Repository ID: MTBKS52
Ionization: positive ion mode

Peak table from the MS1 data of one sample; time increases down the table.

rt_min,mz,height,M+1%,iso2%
12.59,100.012,1.2e1,-,-
12.60,110.516,9.3e0,-,-
12.61,111.519,5.3e1,-,-
12.61,256.908,7.1e0,-,-
12.62,141.965,8.6e1,-,-
12.62,108.024,1.4e1,-,-
12.62,109.518,5.1e0,-,-
12.64,241.887,3.5e1,-,-
12.64,140.957,2.2e1,-,-
12.64,144.987,1.7e1,-,-
12.65,154.972,6.3e1,-,-
12.65,153.979,2.2e1,-,-
12.65,286.886,1.1e1,-,-
12.66,184.987,1.0e2,-,-
12.67,225.025,8.6e0,-,-
12.67,130.008,6.1e0,-,-
12.68,313.925,9.8e0,-,-
12.68,303.901,6.1e0,-,-
12.68,145.956,2.4e1,-,-
12.68,385.293,1.7e1,-,-
12.69,139.018,1.1e1,-,-
12.69,114.075,4.6e0,-,-
12.70,303.901,6.1e0,-,-
12.71,100.509,5.1e1,-,-
12.71,100.013,1.6e1,-,-
12.72,113.016,3.8e1,-,-
12.72,183.966,1.6e1,-,-
12.72,125.965,1.5e1,-,-
12.72,153.001,6.1e0,-,-
12.72,159.985,5.1e0,-,-
12.73,429.357,2.2e1,-,-
12.74,115.963,1.4e1,-,-
12.74,114.017,9.6e0,-,-
12.74,169.974,8.1e0,-,-
12.75,126.976,1.9e1,-,-
12.75,102.044,7.1e0,-,-
12.76,156.982,1.7e1,-,-
12.76,534.489,1.2e1,-,-
12.76,101.009,7.1e0,-,-
12.77,111.524,6.6e1,-,-
12.77,143.965,6.0e1,-,-
12.77,140.956,3.1e1,-,-
12.78,128.953,1.3e1,-,-
12.79,158.967,9.6e1,-,-
12.79,124.959,8.4e0,-,-
12.79,129.046,7.5e0,-,-
12.80,110.018,7.0e1,-,-
12.81,101.073,3.0e1,-,-
12.83,158.005,9.4e0,-,-
12.84,223.990,7.9e1,-,-
12.84,112.519,3.6e1,-,-
12.84,115.964,1.7e1,-,-
12.84,165.989,4.2e1,-,-
12.84,241.882,2.8e1,-,-
12.85,128.951,1.1e1,-,-
12.85,101.510,9.1e0,-,-
12.85,174.966,5.1e0,-,-
12.87,143.962,5.7e1,-,-
12.87,137.979,1.4e1,-,-
12.88,110.019,5.8e1,-,-
12.88,354.934,1.3e1,-,-
12.89,110.520,1.1e1,-,-
12.89,157.038,1.0e1,-,-
12.90,165.059,4.6e0,-,-
12.91,243.886,2.8e1,-,-
12.91,119.055,1.0e1,-,-
12.92,812.469,1.0e1,-,-
12.92,152.986,9.1e0,-,-
12.93,139.989,5.1e1,-,-
12.95,154.977,7.5e1,-,-
12.95,112.518,3.9e1,-,-
12.95,153.948,1.4e1,-,-
12.95,159.972,1.2e1,-,-
12.95,151.988,1.7e1,-,-
12.95,178.987,1.2e1,-,-
12.95,101.509,1.2e1,-,-
12.96,166.980,2.1e1,-,-
12.97,171.987,8.8e0,-,-
12.98,154.973,6.8e1,-,-
12.99,186.976,8.5e1,-,-
12.99,195.999,4.3e1,-,-
12.99,108.026,1.3e1,-,-
13.00,223.990,8.2e1,-,-
13.00,186.013,1.1e1,-,-
13.00,146.985,1.0e1,-,-
13.00,127.969,7.1e0,-,-
13.01,111.523,7.5e1,-,-
13.01,114.021,1.2e1,-,-
13.01,125.961,1.2e1,-,-
13.01,157.996,1.0e1,-,-
13.02,179.007,1.0e1,-,-
13.04,183.956,1.3e1,-,-
13.05,142.981,1.9e1,-,-
13.06,223.993,1.0e2,25,-
13.06,144.997,1.5e1,-,-
13.06,165.988,3.8e1,-,-
13.06,126.974,1.3e1,-,-
13.08,128.952,1.3e1,-,-
13.09,139.027,1.1e1,-,-
13.09,873.472,1.0e1,-,-
13.11,282.906,1.3e1,-,-
13.11,108.022,1.0e1,-,-
13.11,110.020,6.4e1,-,-
13.12,101.073,3.7e1,-,-
13.15,223.990,1.0e2,-,-
13.15,187.987,1.4e1,-,-
13.16,143.961,6.2e1,-,-
13.17,532.447,1.2e1,-,-
13.17,243.887,2.4e1,-,-
13.18,154.974,6.8e1,-,-
13.18,149.984,2.0e1,-,-
13.19,241.887,2.5e1,-,-
13.19,108.019,1.3e1,-,-
13.21,140.988,3.3e1,-,-
13.22,101.010,9.1e0,-,-
13.22,112.515,3.3e1,-,-
13.23,165.987,4.1e1,-,-
13.24,186.974,7.6e1,-,-
13.24,100.014,2.3e1,-,-
13.24,256.913,1.7e1,-,-
13.24,341.285,1.3e1,-,-
13.25,108.964,1.5e1,-,-
13.25,166.985,1.3e1,-,-
13.25,110.522,1.1e1,-,-
13.25,158.019,1.0e1,-,-
13.26,158.960,5.1e1,-,-
13.26,131.538,5.1e0,-,-
13.27,313.913,1.6e1,-,-
13.28,101.074,3.1e1,-,-
13.28,142.999,2.1e1,-,-
13.28,488.406,5.1e0,-,-
13.28,126.970,1.3e1,-,-
13.29,112.522,4.8e1,-,-
13.29,102.033,1.4e1,-,-
13.31,145.958,3.2e1,-,-
13.31,282.914,1.6e1,-,-
13.32,111.524,6.6e1,-,-
13.33,186.978,7.7e1,-,-
13.33,137.970,1.9e1,-,-
13.34,195.989,3.9e1,-,-
13.35,101.071,2.7e1,-,-
13.35,138.975,1.2e1,-,-
13.36,114.017,1.4e1,-,-
13.36,115.967,1.3e1,-,-
13.37,139.990,6.2e1,-,-
13.37,142.992,2.0e1,-,-
13.37,108.022,1.6e1,-,-
13.38,154.970,6.8e1,-,-
13.38,101.075,3.8e1,-,-
13.39,113.963,2.6e1,-,-
13.40,241.886,2.5e1,-,-
13.40,284.904,2.3e1,-,-
13.40,536.520,9.1e0,-,-
13.41,114.020,1.1e1,-,-
13.44,141.966,7.0e1,-,-
13.44,109.020,6.1e0,-,-
13.44,586.537,6.1e0,-,-
13.45,165.984,3.3e1,-,-
13.46,113.018,5.2e1,-,-
13.46,100.011,1.9e1,-,-
13.47,110.519,6.6e0,-,-
13.50,113.964,1.6e1,-,-
13.50,113.523,6.1e0,-,-
13.51,158.965,5.4e1,-,-
13.51,313.922,1.7e1,-,-
13.51,156.994,1.1e1,-,-
13.51,101.521,8.2e0,-,-
13.52,256.907,1.0e1,-,-
13.54,245.885,1.0e1,-,-
13.54,566.606,8.0e0,-,-
13.55,141.967,6.5e1,-,-
13.55,552.535,1.4e1,-,-
13.55,464.416,1.0e1,-,-
13.55,128.962,9.1e0,-,-
13.57,145.961,3.3e1,-,-
13.57,574.545,8.1e0,-,-
13.57,101.039,6.5e0,-,-
13.58,101.072,3.2e1,-,-
13.59,101.511,1.5e1,-,-
13.59,428.386,6.0e0,-,-
13.60,119.010,8.6e0,-,-
13.60,893.559,8.1e0,-,-
13.60,130.967,6.1e0,-,-
13.61,100.015,1.8e1,-,-
13.61,608.593,1.3e1,-,-
13.62,101.012,1.2e1,-,-
13.62,385.291,7.3e0,-,-
13.64,112.518,5.0e1,-,-
13.64,102.032,9.3e0,-,-
13.64,137.963,7.7e0,-,-
13.66,578.571,1.5e1,-,-
13.66,111.521,6.4e1,-,-
13.66,108.021,1.3e1,-,-
13.67,100.511,6.7e1,-,-
13.67,110.020,5.6e1,-,-
13.67,256.897,1.0e1,-,-
13.68,143.967,6.8e1,-,-
13.68,241.887,2.3e1,-,-
13.68,137.969,1.4e1,-,-
13.69,153.960,1.7e1,-,-
